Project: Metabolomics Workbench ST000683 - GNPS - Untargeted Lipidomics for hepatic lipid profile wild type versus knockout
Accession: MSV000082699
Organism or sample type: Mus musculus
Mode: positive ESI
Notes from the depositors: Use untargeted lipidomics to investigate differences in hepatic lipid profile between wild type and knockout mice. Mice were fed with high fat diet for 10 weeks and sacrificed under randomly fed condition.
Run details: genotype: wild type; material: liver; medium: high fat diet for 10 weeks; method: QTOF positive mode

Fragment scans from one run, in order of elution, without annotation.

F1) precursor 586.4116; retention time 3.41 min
119.086=18 135.077=4 273.262=4 281.140=6 313.280=3 411.320=9 435.310=4 439.348=5 526.361=6 569.234=3 569.381=100 586.418=53

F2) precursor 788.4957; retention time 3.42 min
59.062=2 184.072=4 313.280=1 397.292=1 398.293=1 398.306=1 587.430=4 615.451=3 647.483=2 647.517=2 664.818=1 756.487=1 770.473=1 770.504=2 770.547=2 788.495=100

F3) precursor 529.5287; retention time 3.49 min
256.263=100 529.530=64

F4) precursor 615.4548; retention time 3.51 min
89.061=4 117.090=1 133.086=6 155.099=1 175.094=1 177.112=4 199.123=1 221.137=2 265.166=1 297.312=1 309.194=1 341.336=2 353.216=1 385.368=2 413.262=1 441.283=1 472.284=1 480.802=2 481.312=1 489.056=1 556.159=1 557.156=2 571.310=1 591.370=2 605.507=1 606.939=17 607.444=10 608.373=1 613.498=2 615.456=100

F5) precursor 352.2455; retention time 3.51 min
74.098=100 142.055=4 209.166=4 279.091=6 310.166=3 335.187=8 335.291=11

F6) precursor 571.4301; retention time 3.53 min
59.062=1 71.087=1 85.103=1 89.060=4 133.084=5 155.098=1 161.117=1 177.115=5 199.127=3 221.139=2 265.170=1 293.154=1 301.145=1 333.788=1 341.343=3 385.382=2 397.238=1 413.263=13 423.213=1 428.254=3 436.772=1 441.336=2 491.440=1 518.887=1 529.327=1 552.948=1 554.396=2 562.869=1 562.913=21 563.411=7 571.429=100

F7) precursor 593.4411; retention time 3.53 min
89.059=4 133.086=6 177.111=4 221.133=3 265.162=1 341.337=2 342.353=1 353.223=1 385.361=2 397.251=1 450.278=1 458.787=2 533.239=1 561.469=1 576.335=1 576.414=1 584.927=23 585.426=10 591.391=1 591.554=1 593.439=100

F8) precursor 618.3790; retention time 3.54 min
88.073=1 88.113=13 219.085=1 279.154=2 285.140=1 397.281=1 411.300=1 411.322=1 425.340=2 441.317=1 443.200=1 455.329=1 477.377=1 500.161=3 531.270=2 558.123=1 558.165=4 559.157=6 559.181=7 559.203=2 583.403=1 583.435=1 601.377=1 603.138=1 609.923=1 618.380=100

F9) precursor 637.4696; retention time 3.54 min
87.045=1 89.058=3 133.081=4 175.116=6 177.116=2 178.115=1 221.134=2 265.162=1 301.147=3 309.186=3 337.022=3 341.107=2 341.360=2 353.177=2 393.077=3 413.277=3 502.814=3 525.173=6 577.228=4 577.268=2 577.362=5 581.243=15 581.259=6 581.288=3 602.429=1 619.393=1 619.465=2 620.437=1 628.951=12 629.455=7 637.467=100

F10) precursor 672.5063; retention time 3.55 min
171.103=2 227.128=11 381.231=12 393.293=2 394.301=6 399.235=28 467.374=17 481.380=1 483.365=19 518.998=3 531.396=3 547.032=2 599.221=2 637.465=36 655.291=11 655.483=7 655.531=2 672.503=100

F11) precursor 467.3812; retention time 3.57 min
59.063=25 84.079=2 101.107=2 130.098=7 139.088=2 149.019=2 235.045=3 323.217=1 391.285=10 392.300=1 407.121=3 407.182=5 407.204=6 449.379=10 450.298=5 467.382=100

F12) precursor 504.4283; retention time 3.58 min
149.023=5 165.088=4 391.286=5 428.364=100 446.377=52 469.351=8 504.428=47

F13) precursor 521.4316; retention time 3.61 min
59.062=18 86.096=1 87.056=1 104.110=1 124.997=1 129.098=1 130.096=3 130.160=2 131.162=1 164.924=1 165.089=1 165.099=1 171.113=1 184.071=3 184.087=1 185.076=1 243.280=1 377.193=1 426.324=1 427.360=7 445.347=2 445.369=1 445.378=3 445.388=1 461.290=1 463.331=1 463.382=4 485.404=1 486.406=1 503.330=2 503.359=1 503.413=1 504.302=3 504.328=2 519.763=1 521.427=100

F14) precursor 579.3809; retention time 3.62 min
301.142=100 579.376=43

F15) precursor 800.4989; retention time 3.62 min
59.063=3 113.133=1 149.022=6 150.024=2 167.033=2 184.073=2 279.159=1 280.163=2 313.245=1 313.268=1 391.283=11 392.289=19 393.282=4 393.301=8 413.275=1 616.188=1 623.489=1 641.494=2 641.528=1 764.527=1 782.562=3 783.499=1 800.497=100

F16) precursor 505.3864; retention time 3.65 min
59.063=12 71.087=2 89.060=9 115.091=2 133.086=10 149.025=2 150.027=2 165.088=2 177.111=8 193.045=2 199.125=3 221.138=3 265.171=2 309.189=3 337.229=2 341.338=3 362.226=6 370.730=4 371.235=2 392.279=6 409.172=2 429.367=16 445.283=2 446.375=2 447.379=35 459.277=5 470.368=1 488.289=4 488.343=3 488.368=5 496.875=35 497.377=9 497.388=2 503.286=1 503.306=5 505.390=100

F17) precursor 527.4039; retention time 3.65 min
71.085=2 89.059=4 133.085=8 137.074=2 177.113=5 221.142=2 265.163=1 309.190=2 341.350=1 353.221=2 384.237=4 385.390=1 392.751=4 397.246=1 467.213=2 510.247=1 510.312=2 510.359=2 510.392=1 510.419=2 510.878=1 518.890=39 519.388=7 525.716=4 527.403=100

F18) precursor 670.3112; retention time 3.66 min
541.156=8 597.220=24 653.284=100 670.309=21

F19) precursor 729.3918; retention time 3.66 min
59.059=48 59.069=40 184.073=29 280.156=15 338.336=24 391.280=100 392.291=17 413.273=85 587.151=32 588.425=21 609.074=21 616.171=65 616.193=22 669.175=90

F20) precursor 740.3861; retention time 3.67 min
88.113=11 184.074=2 350.347=4 381.284=1 382.283=1 382.312=1 413.259=1 414.275=2 599.495=2 625.520=1 636.175=2 644.208=1 680.142=1 694.521=1 723.503=1 740.393=100

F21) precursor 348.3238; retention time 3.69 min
67.059=1 69.036=1 69.070=2 71.089=1 84.082=1 86.098=2 88.111=1 95.089=2 98.983=1 107.070=1 112.074=4 113.059=5 127.083=1 136.060=26 164.076=1 168.133=1 175.114=2 176.993=2 239.236=6 253.011=3 265.168=2 265.204=2 271.155=3 276.903=2 281.250=2 292.271=2 313.200=3 313.273=22 331.003=9 331.181=3 331.253=2 331.277=9 331.298=2 331.319=2 348.324=100

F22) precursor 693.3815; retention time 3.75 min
59.063=7 301.144=29 302.144=42 303.148=20 413.267=57 414.269=100 415.273=95 578.501=6 578.521=32 633.158=20 633.188=14 633.227=4 658.499=8 676.470=5

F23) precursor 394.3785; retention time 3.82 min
59.063=54 71.087=5 84.079=2 88.111=3 114.137=4 116.147=3 149.022=35 150.027=59 151.029=59 152.029=21 167.035=3 168.036=4 169.033=3 169.044=7 170.041=8 195.121=9 199.119=2 219.093=2 263.155=3 264.171=5 280.180=4 281.168=8 282.155=2 282.176=6 293.177=2 311.164=2 352.221=3 359.234=2 364.321=2 376.250=2 377.324=4 377.336=5 394.377=100

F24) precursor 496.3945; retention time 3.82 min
62.062=8 75.046=5 88.113=8 104.107=9 153.053=12 155.008=4 183.064=29 184.073=40 355.358=14 414.270=26 419.352=53 435.322=12 453.336=88 461.363=96 478.364=100 479.388=5 494.790=4

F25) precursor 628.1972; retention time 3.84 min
73.048=3 207.033=6 223.065=28 238.152=3 241.074=3 266.998=20 281.051=21 297.082=9 341.016=20 355.071=96 371.102=100 429.090=15 439.344=4 445.121=31 453.357=4 533.385=3 593.156=8 611.149=3 628.195=78

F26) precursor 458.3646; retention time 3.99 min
71.087=4 88.113=38 151.143=3 165.092=3 175.148=6 177.162=4 205.117=3 315.181=10 317.312=12 334.321=4 335.321=12 352.316=4 353.339=18 363.317=7 381.326=4 391.331=4 398.300=14 399.325=4 409.366=5 423.305=5 423.336=28 423.366=3 440.343=9 441.279=5 441.346=100

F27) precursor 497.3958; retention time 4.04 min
59.064=79 60.082=5 87.100=7 104.109=10 125.001=8 165.099=12 184.071=81 184.121=6 185.079=34 219.111=11 247.161=7 314.283=25 355.263=6 365.158=6 377.121=8 377.291=8 392.328=12 402.331=8 412.333=6 415.257=9 415.278=41 419.352=11 420.352=100 437.190=7 437.306=10 439.311=10 439.337=11 441.308=11 444.346=7 461.475=7 462.355=19 462.371=12 462.392=7 479.333=80 479.367=16 480.384=19

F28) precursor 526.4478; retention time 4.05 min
59.061=5 88.113=34 175.123=2 184.071=7 185.078=4 186.079=1 235.135=1 249.108=1 341.037=1 341.295=5 375.243=2 375.263=3 385.266=3 413.270=6 449.339=1 459.384=3 465.241=3 485.359=4 491.371=5 508.365=5 508.378=4 508.414=3 508.428=5 509.322=3 509.401=2 509.437=4 526.444=100

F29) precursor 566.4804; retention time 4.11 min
88.112=24 369.352=46 479.365=3 479.384=2 549.375=1 549.436=2 566.476=100

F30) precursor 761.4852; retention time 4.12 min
179.105=3 184.071=5 219.173=63 616.173=2 688.396=3 744.460=12 761.482=100

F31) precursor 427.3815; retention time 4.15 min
59.064=45 88.114=16 89.117=24 140.030=10 149.012=21 163.148=43 185.118=23 323.244=30 367.053=32 392.362=100 409.364=68 409.384=17 410.386=34 410.404=51

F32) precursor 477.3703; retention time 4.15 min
59.063=27 86.072=2 171.107=3 391.282=7 394.216=4 400.329=5 417.283=3 417.334=8 460.333=1 477.369=100

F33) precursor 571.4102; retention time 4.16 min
149.074=4 364.319=15 383.333=4 413.267=16 441.352=100 553.408=45

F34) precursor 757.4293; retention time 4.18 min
59.064=3 175.110=1 175.119=4 184.072=6 185.070=2 219.084=1 279.156=1 367.242=4 367.283=1 367.321=1 399.044=1 413.250=1 413.269=1 414.279=2 415.268=1 436.311=1 479.361=3 479.384=1 499.341=1 517.367=3 546.497=1 616.495=6 661.134=2 666.342=1 695.467=1 722.526=2 740.531=1 757.435=100

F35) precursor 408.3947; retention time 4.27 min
71.087=3 149.023=100 167.034=16 261.146=4 279.158=10 391.284=55

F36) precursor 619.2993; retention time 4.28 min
59.065=1 117.006=1 175.119=1 305.098=1 407.112=1 417.202=1 533.211=3 559.083=2 559.148=1 559.374=1 560.160=3 563.229=1 563.255=1 575.175=2 584.408=2 589.289=9 601.394=1 602.486=1 617.452=1 619.295=100

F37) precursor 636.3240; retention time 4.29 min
589.284=9 619.294=100 636.325=17

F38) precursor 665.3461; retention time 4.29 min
59.063=1 88.115=3 89.116=1 119.085=11 131.082=1 133.064=12 195.121=2 209.132=2 235.148=4 237.164=19 249.124=3 251.146=1 261.109=1 263.136=1 279.124=6 295.113=2 307.128=1 395.187=3 411.150=1 411.179=10 413.198=1 429.192=6 429.218=1 437.259=1 441.196=3 531.271=4 545.244=4 545.286=2 583.373=1 605.287=4 605.378=1 607.456=1 609.421=1 647.461=1 648.458=2 665.347=100

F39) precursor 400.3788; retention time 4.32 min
59.060=1 74.095=2 88.113=19 98.099=4 109.097=1 111.112=1 116.105=6 144.134=2 192.117=2 256.964=1 300.305=2 311.291=4 317.129=7 325.306=12 333.322=1 351.312=6 365.337=2 365.346=3 382.309=2 382.364=3 383.245=1 383.343=1 383.360=3 400.374=100

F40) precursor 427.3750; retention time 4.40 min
59.062=52 88.120=17 149.100=45 150.028=30 154.094=31 165.085=8 179.004=8 262.980=10 284.293=42 344.216=23 383.185=36 409.376=100 410.359=25 410.384=38 410.408=88
